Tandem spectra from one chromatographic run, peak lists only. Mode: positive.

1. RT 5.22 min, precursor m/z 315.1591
201.091 6
223.112 6
231.101 100
232.105 7
251.143 5
254.130 5
255.138 35
257.117 17
269.153 8
297.148 12

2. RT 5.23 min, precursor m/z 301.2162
69.071 11
107.086 12
121.101 18
135.117 12
137.096 100
145.101 12
151.112 45
163.112 17
191.143 19
301.215 20

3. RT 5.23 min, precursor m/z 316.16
201.091 6
231.101 100
232.105 26
254.129 4
255.138 31
256.141 11
257.117 14
258.120 5
269.153 6
297.148 9

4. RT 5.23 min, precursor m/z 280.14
236.119 13
237.126 10
246.104 8
249.091 13
250.097 10
251.143 13
261.127 14
264.114 100
265.118 38
280.141 9

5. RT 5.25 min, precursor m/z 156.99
74.938 33
78.998 7
92.948 11
97.008 13
106.992 38
115.964 100
125.003 43
133.975 18

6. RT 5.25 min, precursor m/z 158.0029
55.935 7
74.938 14
78.998 17
97.008 32
106.992 88
115.964 36
117.960 14
125.003 100
128.951 8
133.975 7

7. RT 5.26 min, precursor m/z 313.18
64.918 21
95.086 33
145.065 32
159.080 22
173.096 40
185.096 21
197.096 60
213.127 70
267.174 100
313.180 74

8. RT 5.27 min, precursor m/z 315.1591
199.112 4
227.141 8
231.101 100
241.158 7
255.138 36
257.117 14
269.153 8
282.126 4
297.148 11

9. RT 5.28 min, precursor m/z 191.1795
69.070 27
93.070 21
95.086 68
105.963 16
107.086 39
109.101 30
121.101 65
135.117 61
149.133 17
191.179 100

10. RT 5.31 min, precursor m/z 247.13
173.096 15
201.091 6
216.114 100
217.086 9
217.119 12
224.014 7
232.109 28
237.993 10
247.132 12

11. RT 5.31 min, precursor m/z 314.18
185.096 22
197.096 45
198.100 16
199.111 11
211.112 25
253.158 100
254.162 45
263.143 14
281.153 59
282.157 30

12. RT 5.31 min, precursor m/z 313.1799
185.096 19
197.096 36
199.112 9
211.112 25
239.107 10
248.119 9
253.159 100
254.162 8
263.143 15
281.153 68

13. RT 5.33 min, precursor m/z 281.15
147.081 16
185.096 35
197.096 87
198.104 18
211.112 49
238.135 23
248.120 20
253.159 100
263.144 17
281.154 53

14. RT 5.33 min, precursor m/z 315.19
186.100 15
197.096 15
198.100 36
212.115 22
253.159 14
254.162 100
255.166 18
264.147 15
282.157 64
283.160 15

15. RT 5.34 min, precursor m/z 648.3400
325.146 6
332.153 7
332.654 5
335.162 100
336.165 28
341.159 26
341.660 11

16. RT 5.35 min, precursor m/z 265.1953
145.101 11
157.101 56
171.117 28
181.101 15
183.117 16
195.117 27
209.133 24
222.141 11
223.148 40
265.195 100

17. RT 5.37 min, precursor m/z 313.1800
185.096 24
197.096 42
199.111 11
211.112 24
223.111 11
225.127 10
239.106 11
248.119 11
253.158 100
281.153 69

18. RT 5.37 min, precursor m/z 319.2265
105.070 100
131.086 75
145.101 74
157.101 63
159.117 84
171.117 48
173.133 99
187.148 48
229.159 61
237.163 53

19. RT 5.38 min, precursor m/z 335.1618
95.086 8
149.133 6
157.101 7
161.133 8
223.149 7
255.211 9
264.984 7
265.195 8
283.206 11
335.161 100

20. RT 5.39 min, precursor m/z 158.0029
55.935 7
74.938 15
78.998 16
97.008 31
106.992 87
115.964 40
117.960 17
125.003 100
128.951 8
133.975 7

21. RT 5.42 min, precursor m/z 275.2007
81.070 36
91.055 41
93.070 31
105.070 69
107.086 25
119.086 63
133.101 94
145.101 33
147.117 76
275.200 100

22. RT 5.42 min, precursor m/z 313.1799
185.096 23
197.096 49
199.112 15
211.112 25
213.127 27
253.158 100
263.143 14
267.175 22
281.153 69
313.180 17

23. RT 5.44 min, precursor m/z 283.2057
81.070 20
95.086 25
123.117 19
147.080 18
173.096 23
187.112 30
213.127 34
255.211 44
265.194 27
283.205 100

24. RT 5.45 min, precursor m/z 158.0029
55.935 6
74.938 17
78.998 16
97.008 32
106.992 84
115.964 44
117.960 19
125.003 100
128.951 7
133.975 8

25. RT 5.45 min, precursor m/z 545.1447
427.081 29
429.100 23
441.098 18
445.091 32
456.084 22
459.107 100
460.112 20
470.100 22
471.107 42
487.102 66

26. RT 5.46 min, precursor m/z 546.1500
427.081 30
429.098 23
445.091 35
456.083 20
459.107 100
460.111 49
470.099 19
471.106 45
487.102 55
488.106 31

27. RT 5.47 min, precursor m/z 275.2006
81.070 47
91.055 59
93.070 32
95.086 41
105.070 83
119.086 87
133.101 100
145.101 43
147.117 81
275.201 99

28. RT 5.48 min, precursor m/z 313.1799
125.060 100
143.085 53
171.117 59
183.117 60
211.148 69
221.132 81
239.143 75
267.138 45
267.174 47
313.179 67

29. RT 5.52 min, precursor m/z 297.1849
69.034 23
111.081 35
147.080 20
173.096 17
185.096 21
187.112 18
211.112 100
225.128 28
237.127 23
279.174 17

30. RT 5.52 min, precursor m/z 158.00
74.938 20
76.934 7
78.998 18
97.008 31
106.992 92
115.964 55
117.960 22
125.003 100
128.951 7
133.975 8

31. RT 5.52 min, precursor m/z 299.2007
173.096 51
185.096 16
187.112 44
197.096 16
199.112 31
201.128 18
211.112 56
213.127 100
225.127 22
281.189 25

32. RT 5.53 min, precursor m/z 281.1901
95.086 33
109.101 36
173.096 43
187.112 36
197.096 34
199.112 20
211.112 100
225.127 68
239.143 31
281.190 65

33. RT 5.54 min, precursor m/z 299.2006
173.096 52
187.112 47
199.112 34
201.127 19
211.112 53
212.115 17
213.127 100
214.131 31
225.127 21
281.190 20

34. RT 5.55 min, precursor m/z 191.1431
81.070 8
93.070 9
105.070 14
117.070 6
119.086 8
131.086 44
145.101 25
158.109 5
173.133 100
174.136 7

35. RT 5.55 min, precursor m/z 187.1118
119.975 5
131.086 19
145.065 7
145.101 19
158.073 23
159.081 45
159.117 22
169.101 7
172.088 32
187.112 100

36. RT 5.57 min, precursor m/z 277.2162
67.055 32
79.055 25
81.070 31
93.070 46
95.086 20
107.086 29
121.101 100
135.117 56
149.132 15
277.216 18

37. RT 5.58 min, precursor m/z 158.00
74.938 21
78.998 18
92.949 7
97.008 33
106.992 90
115.964 56
117.960 24
125.003 100
128.951 7
133.975 10

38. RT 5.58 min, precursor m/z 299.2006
173.096 55
185.096 20
187.112 58
199.112 39
201.127 19
211.112 54
213.127 100
225.127 27
281.191 25
299.200 21

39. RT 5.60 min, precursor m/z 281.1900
81.070 23
95.086 59
109.101 46
173.096 62
187.112 39
197.096 39
211.112 100
225.127 80
239.143 38
281.190 93

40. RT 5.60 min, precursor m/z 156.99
74.938 31
78.998 4
92.949 10
97.008 8
106.992 23
115.964 100
125.003 26
133.975 18

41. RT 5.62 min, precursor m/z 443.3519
81.070 63
95.086 100
107.086 72
109.102 73
119.086 47
121.101 81
133.101 58
135.117 56
147.117 46
161.132 49

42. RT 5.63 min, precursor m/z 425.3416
81.070 54
95.086 100
107.086 56
109.101 97
119.086 41
121.101 67
123.117 51
135.117 47
147.117 42
189.164 39

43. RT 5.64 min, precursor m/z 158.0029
74.938 20
76.933 8
78.998 17
97.008 32
106.992 90
115.964 57
117.960 24
125.003 100
128.951 7
133.975 10

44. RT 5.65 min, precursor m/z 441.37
81.070 58
95.086 100
107.086 77
109.101 94
121.101 83
133.101 50
135.117 74
147.117 48
149.133 52
189.164 57

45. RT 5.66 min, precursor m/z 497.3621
81.070 44
95.086 69
107.086 51
109.101 59
119.086 42
121.101 52
147.117 45
187.148 51
191.179 57
201.164 100

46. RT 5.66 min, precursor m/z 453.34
83.050 100
95.086 33
107.086 18
109.101 20
119.086 21
121.101 21
133.101 17
161.133 17
173.133 21
453.336 62

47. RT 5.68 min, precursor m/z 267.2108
95.086 17
131.086 11
157.101 10
183.117 10
185.132 13
197.133 11
211.148 32
225.164 16
239.179 16
267.211 100

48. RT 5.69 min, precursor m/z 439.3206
95.086 100
107.086 62
109.101 62
119.086 41
121.101 67
133.101 40
135.117 41
147.117 38
189.164 54
203.179 39

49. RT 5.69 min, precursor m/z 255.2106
95.086 16
131.086 18
145.101 19
157.101 18
159.117 17
161.133 18
173.133 16
199.148 30
227.179 18
255.211 100

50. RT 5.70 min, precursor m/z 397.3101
81.070 22
95.086 38
107.086 28
109.101 27
121.101 40
133.101 25
135.117 28
147.117 75
161.132 100
191.179 23

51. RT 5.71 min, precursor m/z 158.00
74.938 25
76.933 9
78.998 16
92.948 9
97.008 33
106.992 90
115.964 69
117.960 28
125.003 100
133.975 13

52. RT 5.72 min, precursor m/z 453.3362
81.070 66
83.086 13
95.086 100
107.086 17
109.101 48
121.101 15
123.117 45
137.132 96
187.148 14
201.164 14

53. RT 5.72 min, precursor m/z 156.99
74.938 32
78.998 4
92.949 10
97.008 9
106.992 23
115.964 100
125.003 25
133.975 20

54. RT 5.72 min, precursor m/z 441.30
81.070 49
95.086 80
107.086 59
109.101 69
119.086 100
121.101 55
133.101 98
145.101 43
147.117 67
161.132 66

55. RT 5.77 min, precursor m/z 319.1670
57.071 2
60.045 3
89.060 2
95.086 5
107.086 2
109.102 2
119.086 2
121.101 2
255.213 2
319.167 100

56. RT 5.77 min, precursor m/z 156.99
74.938 32
92.948 11
97.008 7
106.992 20
115.964 100
125.003 22
133.975 18

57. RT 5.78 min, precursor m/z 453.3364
81.070 79
95.086 100
107.086 45
109.101 69
119.086 44
121.101 53
123.117 56
137.132 52
173.133 41
453.336 48

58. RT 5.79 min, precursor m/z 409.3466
95.086 75
107.086 53
109.101 38
121.101 54
149.132 58
163.148 37
175.148 41
177.164 78
203.179 100
205.159 56

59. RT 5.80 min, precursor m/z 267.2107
81.070 8
123.117 25
131.086 100
145.101 10
157.101 7
171.117 9
183.117 10
197.132 9
211.148 7
267.211 14

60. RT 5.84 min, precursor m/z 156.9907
74.938 31
92.948 10
97.008 6
106.992 17
115.964 100
125.003 19
133.975 18

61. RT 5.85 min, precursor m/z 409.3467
81.070 41
95.086 86
107.086 56
109.101 54
121.101 60
149.133 68
175.148 43
177.164 81
203.179 100
205.159 55

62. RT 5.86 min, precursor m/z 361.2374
81.071 38
95.086 42
131.085 71
145.101 100
157.101 73
159.117 46
173.132 99
199.148 38
227.179 41
237.164 49

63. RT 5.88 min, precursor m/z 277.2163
67.055 22
79.055 43
81.070 36
93.070 100
95.086 27
107.086 51
121.101 29
135.117 31
149.133 19
235.169 24

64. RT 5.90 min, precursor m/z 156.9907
74.938 32
92.948 11
97.008 7
106.992 17
115.964 100
125.003 19
133.975 18

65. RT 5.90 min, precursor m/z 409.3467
81.070 47
95.086 98
107.086 100
109.101 58
121.101 60
135.117 40
149.132 49
177.164 62
203.179 46
205.159 70

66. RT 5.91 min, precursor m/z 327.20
95.086 20
185.096 18
187.112 36
211.111 63
212.118 11
215.143 11
225.127 13
227.143 66
231.101 17
281.190 100

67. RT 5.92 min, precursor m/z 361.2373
63.957 25
95.086 19
107.086 22
109.102 19
121.101 28
133.101 21
145.101 22
147.117 41
173.132 20
255.211 100

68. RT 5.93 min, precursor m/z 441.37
64.026 55
81.070 60
95.086 100
107.086 67
109.101 90
119.086 51
121.101 78
135.117 71
147.117 58
149.132 52

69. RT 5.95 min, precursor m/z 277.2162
67.055 73
69.070 67
79.055 62
81.034 64
81.070 81
93.070 100
95.050 48
95.086 45
107.086 65
277.216 49

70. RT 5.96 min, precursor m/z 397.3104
81.070 28
95.086 45
109.101 38
119.086 27
121.101 41
133.101 32
135.117 34
147.117 100
161.133 74
203.179 29

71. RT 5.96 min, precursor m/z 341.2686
55.055 53
57.071 38
67.055 37
69.070 100
71.086 29
81.070 68
83.086 82
95.086 71
97.102 57
109.101 44

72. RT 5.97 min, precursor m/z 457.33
95.086 100
107.086 66
109.101 72
121.101 73
135.117 73
175.148 87
177.163 69
189.164 78
203.179 78
439.357 77

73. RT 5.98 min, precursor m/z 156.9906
74.938 31
92.949 10
97.008 6
106.992 15
115.964 100
125.003 17
133.975 18

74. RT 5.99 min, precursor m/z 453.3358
95.086 62
107.086 56
109.101 66
119.086 72
121.102 61
133.101 59
147.117 58
161.132 64
187.149 80
201.164 100

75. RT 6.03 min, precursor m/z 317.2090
55.055 6
81.070 8
93.071 5
105.070 6
109.102 5
196.974 9
212.799 6
219.989 11
276.279 6
317.208 100

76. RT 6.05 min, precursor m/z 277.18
67.055 37
69.071 38
79.055 63
81.070 55
93.070 100
95.086 32
105.070 29
107.086 56
121.101 28
137.060 80

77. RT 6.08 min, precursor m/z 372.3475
60.045 12
116.107 6
283.263 100
284.267 5
310.310 14
311.314 6

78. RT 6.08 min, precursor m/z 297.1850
57.071 35
69.071 39
81.070 32
95.086 36
147.081 36
197.097 39
213.127 32
223.111 36
265.158 100
297.185 35

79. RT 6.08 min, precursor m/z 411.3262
81.070 63
95.086 100
109.101 81
121.101 60
133.101 67
135.117 60
147.117 81
159.117 60
161.133 58
187.148 69

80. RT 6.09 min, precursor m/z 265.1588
195.117 9
197.096 9
209.096 12
221.096 12
222.104 14
223.112 44
236.119 35
237.127 11
250.135 21
265.159 100

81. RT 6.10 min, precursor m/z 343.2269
105.070 36
157.101 39
159.117 37
171.117 32
173.132 57
201.164 52
255.211 32
283.206 35
301.216 38
343.227 100

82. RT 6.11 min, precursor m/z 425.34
81.070 52
95.086 100
107.086 63
109.102 95
121.101 73
123.117 42
135.117 59
149.133 52
161.133 41
191.179 40

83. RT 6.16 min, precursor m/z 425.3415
81.070 53
95.086 100
107.086 60
109.101 95
121.101 71
135.117 75
147.117 52
161.133 47
217.159 49
425.341 75

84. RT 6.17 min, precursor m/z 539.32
67.055 6
69.035 3
81.034 4
95.086 6
109.102 4
119.086 4
121.102 5
180.929 4
497.169 3
539.314 100

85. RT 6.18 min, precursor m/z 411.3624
95.086 37
107.086 22
109.101 23
119.086 22
121.101 25
133.101 31
135.117 24
147.117 24
189.164 100
203.179 18

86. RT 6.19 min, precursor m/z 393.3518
81.070 58
95.086 100
109.101 64
121.101 50
135.117 40
137.132 46
189.164 69
213.164 48
215.179 57
393.351 52

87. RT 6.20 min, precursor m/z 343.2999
81.070 63
95.086 100
107.086 42
109.101 64
121.101 45
123.117 50
135.117 46
137.133 50
149.132 37
325.289 35

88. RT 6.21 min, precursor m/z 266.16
222.140 15
232.125 15
235.111 17
236.119 51
237.126 39
237.164 23
247.148 18
250.135 100
251.138 30
266.162 20

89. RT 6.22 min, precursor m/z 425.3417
81.070 26
95.086 100
107.086 29
109.101 39
119.086 19
121.101 24
133.101 16
135.117 25
147.117 17
149.132 18

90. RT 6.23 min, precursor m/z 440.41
62.061 34
81.070 27
95.086 39
102.091 36
107.086 25
109.101 29
121.101 26
123.117 23
283.263 88
340.320 100

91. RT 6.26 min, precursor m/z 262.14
63.992 5
215.179 5
220.125 9
230.109 5
232.088 6
233.096 9
235.148 9
245.132 10
247.112 100
248.119 95

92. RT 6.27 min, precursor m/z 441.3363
81.070 35
95.086 100
107.086 42
109.101 52
119.086 31
121.101 44
133.101 33
135.117 37
283.263 37
340.321 35

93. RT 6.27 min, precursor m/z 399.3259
81.070 40
95.086 100
107.086 40
109.101 49
121.101 52
133.101 26
135.117 55
147.117 34
149.132 42
191.179 62

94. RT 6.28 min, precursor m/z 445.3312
63.983 45
81.070 44
85.065 48
95.086 83
107.086 83
109.101 100
121.101 85
135.117 45
175.148 58
189.164 47

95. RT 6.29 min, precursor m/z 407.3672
81.070 51
95.086 100
107.086 52
109.101 81
119.086 40
121.101 49
147.117 37
149.132 39
159.117 40
161.132 45

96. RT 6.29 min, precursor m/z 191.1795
69.070 26
83.086 17
93.070 22
95.086 66
107.086 42
109.101 41
121.101 75
135.117 68
149.132 18
191.179 100

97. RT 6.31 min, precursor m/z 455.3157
81.070 47
95.086 100
107.086 64
109.101 79
119.086 87
121.101 76
133.101 80
135.117 48
147.117 50
159.117 45

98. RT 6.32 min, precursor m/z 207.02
63.915 5
115.964 100
133.975 18
151.075 4
174.068 7
176.083 5
177.055 5
179.107 7
189.091 12
192.078 12

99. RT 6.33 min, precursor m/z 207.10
115.964 38
133.975 7
151.075 6
174.067 7
176.083 7
177.055 7
179.107 11
189.091 16
192.078 17
207.101 100

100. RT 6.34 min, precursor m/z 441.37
81.070 57
95.086 100
107.086 38
109.101 61
121.101 48
123.117 42
135.117 43
137.133 53
149.133 38
161.132 31

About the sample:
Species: Euphorbiaceae
Mass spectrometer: Q-Exactive Plus
Preparation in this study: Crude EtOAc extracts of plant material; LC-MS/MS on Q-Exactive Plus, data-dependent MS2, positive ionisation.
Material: plant crude extract
Method: Q-Exactive Plus, ddMS2, positive mode
Extract: ethyl acetate
Setting: New Caledonia
Data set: New Caledonian Euphorbiaceae part2
